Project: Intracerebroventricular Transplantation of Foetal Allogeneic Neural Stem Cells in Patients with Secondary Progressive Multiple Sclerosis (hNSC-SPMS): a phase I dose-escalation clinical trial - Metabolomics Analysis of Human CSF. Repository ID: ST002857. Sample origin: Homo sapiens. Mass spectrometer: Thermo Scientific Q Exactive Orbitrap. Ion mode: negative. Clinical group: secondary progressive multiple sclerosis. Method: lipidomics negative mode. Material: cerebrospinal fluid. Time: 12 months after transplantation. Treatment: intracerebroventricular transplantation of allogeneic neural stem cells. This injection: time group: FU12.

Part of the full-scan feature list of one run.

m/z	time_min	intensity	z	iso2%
308.1618	1.31	1.7e4	-	-
522.0833	1.31	1.6e4	-	-
160.9345	1.31	1.5e4	-	-
184.0094	1.31	1.5e4	-	-
466.1111	1.31	1.2e4	-	-
223.6809	1.32	2.9e4	-	-
228.2048	1.32	2.7e4	-	-
224.1283	1.32	2.2e4	-	-
447.0820	1.32	2.1e4	-	-
157.0609	1.32	1.6e4	-	-
187.0975	1.32	1.3e4	-	-
184.1081	1.32	1.2e4	-	-
447.1341	1.32	5.7e4	-	-
227.1651	1.32	3.0e4	-	-
238.1554	1.32	2.7e4	-	-
279.1718	1.32	2.5e4	-	-
167.1179	1.32	1.7e4	-	-
188.0095	1.32	1.5e4	-	-
214.0978	1.32	1.2e4	-	-
238.6773	1.33	4.4e4	-	-
196.0972	1.33	2.3e4	-	-
301.1442	1.33	1.6e4	-	-
473.2183	1.33	1.6e4	-	-
498.0929	1.33	1.5e4	-	-
203.9043	1.33	1.2e4	-	-
345.0343	1.33	1.1e4	-	-
344.0386	1.34	2.9e4	-	-
224.6710	1.34	2.6e4	-	-
242.2209	1.34	2.6e4	-	-
322.1773	1.34	1.8e4	-	-
167.0897	1.34	1.7e4	-	-
200.1731	1.34	1.6e4	-	-
166.0613	1.34	1.6e4	-	-
142.0497	1.34	1.1e4	-	-
202.0287	1.34	5.8e4	-	-
223.1329	1.34	4.6e4	-	-
431.1236	1.34	2.7e4	-	-
135.0439	1.34	1.6e4	-	-
146.0234	1.34	1.1e4	-	-
151.0695	1.34	8.3e3	-	-
239.1650	1.35	2.0e4	-	-
220.3450	1.35	1.4e4	-	-
138.0661	1.35	1.2e4	-	-
130.0649	1.35	8.5e3	-	-
156.0767	1.35	7.8e3	-	-
255.0547	1.36	3.2e4	-	-
129.0909	1.36	1.2e4	-	-
156.9900	1.36	9.3e3	-	-
226.9868	1.36	8.8e4	-	-
377.0581	1.36	5.8e4	-	-
286.1665	1.36	3.0e4	-	-
201.0614	1.36	2.7e4	-	-
270.2152	1.36	2.1e4	-	-
171.0768	1.36	1.1e4	-	-
154.9461	1.36	9.7e3	-	-
239.1401	1.37	3.5e4	-	-
301.0055	1.37	2.4e4	-	-
436.2061	1.37	2.4e4	-	-
282.9946	1.37	1.6e4	-	-
363.0428	1.37	1.2e4	-	-
211.1332	1.38	2.0e4	-	-
399.0401	1.38	1.8e4	-	-
182.1175	1.38	1.8e4	-	-
231.1241	1.38	1.7e4	-	-
158.1256	1.38	1.5e4	-	-
179.1012	1.38	1.4e4	-	-
358.0138	1.38	1.4e4	-	-
185.0815	1.38	1.0e4	-	-
146.9649	1.38	6.6e4	-	-
203.0289	1.38	5.0e4	-	-
255.1962	1.38	3.7e4	-	-
497.1673	1.38	3.5e4	-	-
215.0927	1.38	2.0e4	-	-
155.0702	1.38	1.1e4	-	-
154.0612	1.38	6.4e3	-	-
594.1231	1.39	3.1e4	-	-
260.1410	1.39	2.7e4	-	-
191.1182	1.39	1.4e4	-	-
168.0018	1.40	1.9e4	-	-
269.0134	1.40	1.6e4	-	-
139.0752	1.40	8.3e3	-	-
343.0371	1.40	6.3e4	-	-
150.0079	1.40	5.5e4	-	-
507.1214	1.40	3.8e4	-	-
305.0313	1.40	1.6e4	-	-
142.0863	1.40	1.4e4	-	-
179.9044	1.40	1.1e4	-	-
158.9744	1.41	1.1e5	-	-
220.9955	1.41	2.6e4	-	-
200.1731	1.41	1.8e4	-	-
316.0574	1.41	1.5e4	-	-
173.1175	1.42	1.8e4	-	-
144.1019	1.42	2.3e4	-	-
168.0767	1.42	1.4e4	-	-
148.0756	1.43	5.0e4	-	-
139.0866	1.43	4.4e4	-	-
210.1242	1.43	4.0e4	-	-
181.0975	1.44	9.9e4	-	-
140.0705	1.44	8.3e4	-	-
269.1510	1.44	7.1e4	-	-
157.0972	1.44	6.6e4	-	-
151.0866	1.44	6.4e4	-	-
193.0977	1.44	5.8e4	-	-
206.0926	1.44	5.6e4	-	-
197.1290	1.44	5.3e4	-	-
192.9805	1.44	3.5e4	-	-
192.1019	1.44	2.5e4	-	-
140.0818	1.44	2.0e4	-	-
335.5710	1.45	1.0e5	-	-
137.0708	1.45	9.4e4	-	-
195.1134	1.45	7.8e4	-	-
243.0354	1.45	7.5e4	-	-
242.0384	1.45	7.3e4	-	-
255.1344	1.45	4.6e4	-	-
215.0091	1.45	3.5e4	-	-
397.9446	1.45	3.5e4	-	-
395.2441	1.45	3.3e4	-	-
430.6860	1.45	3.2e4	-	-
400.9448	1.45	3.2e4	-	-
212.1036	1.45	2.6e4	-	-
168.0657	1.45	2.6e4	-	-
422.8508	1.45	2.1e4	-	-
261.0418	1.45	1.1e5	-	-
221.0485	1.45	9.6e4	-	-
151.0052	1.45	9.0e4	-	-
223.6768	1.45	6.3e4	-	-
222.3163	1.45	3.4e4	-	-
189.1022	1.45	2.4e4	-	-
283.0855	1.46	1.0e5	-	-
206.9961	1.46	9.9e4	-	-
355.9986	1.46	4.1e4	-	-
150.0117	1.46	2.9e4	-	-
177.0661	1.46	2.4e4	-	-
166.9926	1.46	2.3e4	-	-
185.0925	1.46	2.3e4	-	-
218.0061	1.47	8.6e4	-	-
236.9919	1.47	8.2e4	-	-
300.0440	1.47	4.4e4	-	-
143.0813	1.47	1.9e4	-	-
182.0927	1.47	2.1e4	-	-
239.1632	1.48	4.6e4	-	-
522.0834	1.48	2.5e4	-	-
129.0544	1.48	9.9e3	-	-
182.1177	1.49	1.5e4	-	-
178.0610	1.49	1.3e4	-	-
157.1224	1.49	8.7e4	-	-
224.6709	1.49	3.7e4	-	-
234.1247	1.49	3.5e4	-	-
154.0498	1.49	2.3e4	-	-
152.9671	1.49	1.8e4	-	-
478.2525	1.49	1.7e4	-	-
220.9955	1.50	2.6e4	-	-
260.1408	1.50	2.2e4	-	-
281.1511	1.50	2.1e4	-	-
130.0860	1.50	1.2e4	-	-
169.0161	1.50	1.2e4	-	-
223.3804	1.51	9.9e4	-	-
150.0662	1.51	8.2e4	-	-
149.0709	1.51	6.7e4	-	-
203.0289	1.51	4.7e4	-	-
193.1085	1.51	1.8e4	-	-
173.1176	1.51	1.7e4	-	-
192.0770	1.51	1.6e4	-	-
142.0862	1.51	1.3e4	-	-
155.0702	1.51	9.4e3	-	-
161.0446	1.51	5.6e4	-	-
499.0904	1.51	2.5e4	-	-
156.0655	1.51	2.2e4	-	-
497.1672	1.51	2.1e4	-	-
199.1083	1.51	1.9e4	-	-
168.1134	1.51	1.6e4	-	-
134.0599	1.51	1.5e4	-	-
174.0011	1.51	1.4e4	-	-
179.1178	1.51	1.4e4	-	-
144.0555	1.51	1.4e4	-	-
153.1023	1.52	8.1e4	-	-
171.1382	1.52	7.6e4	-	-
238.6778	1.52	4.5e4	-	-
184.0095	1.52	1.6e4	-	-
168.0017	1.52	1.6e4	-	-
194.0815	1.52	1.6e4	-	-
509.1177	1.52	1.4e4	-	-
135.0440	1.52	1.3e4	-	-
143.9903	1.52	9.8e3	-	-
208.1084	1.54	3.3e4	-	-
180.1134	1.54	1.6e4	-	-
200.0822	1.54	1.2e4	-	-
186.1573	1.54	1.1e4	-	-
191.1182	1.54	1.1e4	-	-
187.1079	1.54	8.4e3	-	-
127.0864	1.54	2.0e4	-	-
238.1558	1.54	1.8e4	-	-
158.1256	1.54	1.2e4	-	-
138.0741	1.54	1.0e4	-	-
129.0908	1.54	6.9e3	-	-
429.3006	1.55	2.7e4	-	-
266.1513	1.55	2.7e4	-	-
209.0673	1.55	2.2e4	-	-
215.0929	1.55	1.6e4	-	-
239.2010	1.55	1.1e4	-	-
249.1354	1.56	1.7e4	-	-
140.0817	1.56	1.3e4	-	-
273.1360	1.56	1.1e4	-	-
524.1121	1.56	1.0e4	-	-
417.1923	1.56	8.8e3	-	-
196.1337	1.56	8.8e3	-	-
145.0858	1.56	7.7e3	-	-
136.0392	1.56	7.7e3	-	-
233.1543	1.56	7.5e3	-	-
211.1333	1.56	2.6e4	-	-
302.0225	1.56	1.6e4	-	-
219.1248	1.56	1.4e4	-	-
252.1351	1.56	1.2e4	-	-
197.1174	1.56	1.1e4	-	-
277.1562	1.56	8.8e3	-	-
138.0662	1.56	8.5e3	-	-
299.0073	1.57	2.3e4	-	-
174.0664	1.57	2.0e4	-	-
289.1668	1.57	1.2e4	-	-
184.1083	1.57	1.0e4	-	-
182.1008	1.57	8.0e3	-	-
194.9812	1.58	1.0e4	-	-
237.1437	1.58	7.5e3	-	-
184.1166	1.58	6.8e3	-	-
226.0067	1.59	5.4e4	-	-
214.0981	1.59	1.3e4	-	-
287.1517	1.59	1.2e4	-	-
303.0030	1.59	1.1e4	-	-
223.0816	1.59	1.8e4	-	-
361.0447	1.59	1.6e4	-	-
231.1247	1.59	1.3e4	-	-
178.0614	1.59	7.6e3	-	-
271.1660	1.59	7.4e3	-	-
245.1507	1.60	1.5e4	-	-
376.0247	1.60	1.2e4	-	-
179.1012	1.60	1.1e4	-	-
134.0348	1.60	9.5e3	-	-
159.1016	1.60	8.3e3	-	-
166.0613	1.60	7.8e3	-	-
202.0980	1.60	2.9e4	-	-
174.1127	1.60	1.6e4	-	-
302.0058	1.60	1.3e4	-	-
243.1352	1.60	1.1e4	-	-
189.9786	1.60	9.0e3	-	-
239.1648	1.60	9.0e3	-	-
217.0983	1.60	8.7e3	-	-
237.1609	1.60	7.9e3	-	-
460.2063	1.61	1.1e4	-	-
427.0502	1.61	8.8e3	-	-
167.1180	1.61	8.3e3	-	-
154.1057	1.61	7.9e3	-	-
400.9987	1.61	7.8e3	-	-
262.1196	1.61	7.1e3	-	-
301.1671	1.62	1.0e4	-	-
238.8917	1.63	1.2e4	-	-
229.1439	1.63	1.1e4	-	-
276.1716	1.63	1.1e4	-	-
208.0972	1.63	1.0e4	-	-
174.9538	1.63	9.6e3	-	-
285.0268	1.63	9.5e3	-	-
253.1198	1.63	8.8e3	-	-
476.2269	1.63	7.6e3	-	-
217.1089	1.63	1.8e4	-	-
236.1042	1.63	1.2e4	-	-
190.9853	1.63	1.0e4	-	-
257.1869	1.63	9.9e3	-	-
178.0866	1.63	9.8e3	-	-
296.1615	1.63	7.2e3	-	-
307.1916	1.64	7.0e4	1	-
179.1181	1.64	1.4e4	-	-
169.0860	1.64	1.1e4	-	-
272.1505	1.64	9.5e3	-	-
466.1114	1.65	1.4e4	-	-
226.1195	1.65	1.3e4	-	-
270.2522	1.65	9.6e3	-	-
245.1404	1.65	9.2e3	-	-
298.1771	1.65	7.8e3	-	-
191.1282	1.65	7.3e3	-	-
303.0746	1.65	1.2e4	-	-
257.1755	1.65	1.1e4	-	-
345.0684	1.66	1.3e4	-	-
272.1410	1.66	8.4e3	-	-
322.1775	1.67	1.3e4	-	-
179.0705	1.67	1.0e4	-	-
149.0597	1.67	9.4e3	-	-
250.1195	1.68	1.8e4	-	-
240.1355	1.68	1.1e4	-	-
416.0197	1.68	9.4e3	-	-
151.0601	1.68	8.3e3	-	-
173.0243	1.68	3.9e4	-	-
349.0556	1.68	3.2e4	-	-
269.0132	1.68	1.9e4	-	-
341.2080	1.68	1.3e4	-	-
351.0522	1.68	1.3e4	-	-
179.0561	1.68	1.3e4	-	-
136.0504	1.68	1.2e4	-	-
187.0969	1.68	9.7e3	-	-
285.0269	1.68	9.7e3	-	-
239.1647	1.68	9.6e3	-	-
168.1133	1.68	9.2e3	-	-
258.1245	1.68	9.1e3	-	-
316.0571	1.69	7.1e4	-	-
395.0690	1.69	7.1e4	-	-
159.9448	1.69	5.6e4	-	-
301.0408	1.69	5.5e4	-	-
367.2131	1.69	2.7e4	-	-
201.0613	1.69	2.6e4	-	-
257.1508	1.69	2.0e4	-	-
276.1716	1.69	1.0e4	-	-
232.1555	1.69	9.2e3	-	-
187.1332	1.69	9.1e3	-	-
178.5021	1.69	7.7e3	-	-
157.1224	1.70	9.1e4	-	-
313.6565	1.70	2.5e4	-	-
297.5816	1.70	2.3e4	-	-
397.0662	1.70	2.1e4	-	-
241.0026	1.70	1.5e4	-	-
387.0976	1.70	1.3e4	-	-
158.8577	1.70	1.1e4	-	-
218.1295	1.70	1.1e4	-	-
226.1080	1.70	1.1e4	-	-
176.9801	1.70	1.1e4	-	-
270.1545	1.70	8.9e3	-	-
526.2526	1.70	3.0e4	-	-
189.0774	1.70	1.2e4	-	-
237.1360	1.70	1.1e4	-	-
243.0355	1.70	1.0e4	-	-
277.1666	1.70	9.9e3	-	-
129.0908	1.70	9.7e3	-	-
361.0124	1.70	9.3e3	-	-
201.3223	1.70	8.8e3	-	-
184.1336	1.70	8.4e3	-	-
189.0066	1.71	1.8e4	-	-
218.0933	1.71	1.2e4	-	-
206.1179	1.71	8.0e3	-	-
233.1545	1.72	9.0e4	1	-
229.1092	1.72	1.6e4	-	-
187.0869	1.72	1.4e4	-	-
310.1776	1.72	1.4e4	-	-
282.1826	1.72	1.3e4	-	-
247.1201	1.72	1.1e4	-	-
525.2494	1.73	6.4e4	-	-
459.2028	1.73	6.2e4	1	-
210.1130	1.73	1.9e4	-	-
212.1402	1.73	1.5e4	-	-
449.1739	1.73	1.5e4	-	-
191.1182	1.73	9.6e3	-	-
222.6789	1.73	4.2e4	-	-
312.4982	1.73	2.0e4	-	-
296.5106	1.73	1.8e4	-	-
353.2003	1.73	1.6e4	-	-
127.0501	1.73	1.0e4	-	-
250.1447	1.73	9.8e3	-	-
254.1509	1.73	9.8e3	-	-
164.8945	1.73	8.8e3	-	-
161.8931	1.74	1.2e4	-	-
284.9911	1.74	1.1e4	-	-
182.1008	1.74	9.3e3	-	-
160.0969	1.74	9.1e3	-	-
247.1448	1.74	8.8e3	-	-
524.1355	1.74	1.2e4	-	-
202.1078	1.74	1.1e4	-	-
395.2441	1.75	4.1e4	1	-
313.1647	1.75	1.8e4	-	-
583.2566	1.75	1.5e4	-	-
329.0736	1.75	1.4e4	-	-
174.9538	1.75	1.2e4	-	-
247.1701	1.75	1.0e4	-	-
237.0437	1.76	1.9e4	-	-
286.2031	1.76	1.1e4	-	-
196.1337	1.76	1.0e4	-	-
239.4459	1.76	7.1e4	-	-
223.3755	1.76	5.3e4	-	-
287.0621	1.76	3.7e4	-	-
299.6217	1.76	3.2e4	-	-
298.5384	1.76	1.6e4	-	-
211.0272	1.76	9.1e3	-	-
240.1354	1.76	8.7e3	-	-
381.0714	1.77	1.1e5	1	20
209.0667	1.77	6.3e4	-	-
177.0774	1.77	3.6e4	-	-
168.0187	1.77	3.6e4	-	-
238.6771	1.77	3.0e4	-	-
416.0195	1.77	2.4e4	-	-
243.0601	1.77	1.9e4	-	-
239.1645	1.77	1.4e4	-	-
244.1554	1.77	1.4e4	-	-
360.0166	1.77	1.0e4	-	-
287.9943	1.77	1.0e4	-	-
374.9921	1.77	1.0e4	-	-
268.1666	1.77	9.9e3	-	-
376.9881	1.77	9.5e3	-	-
270.1544	1.77	9.1e3	-	-
194.9812	1.77	8.9e3	-	-
238.9576	1.77	8.3e3	-	-
286.0643	1.78	4.6e4	-	-
192.1022	1.78	1.6e4	-	-
210.0296	1.78	1.2e4	-	-
195.0143	1.78	1.1e4	-	-
190.9853	1.78	1.0e4	-	-
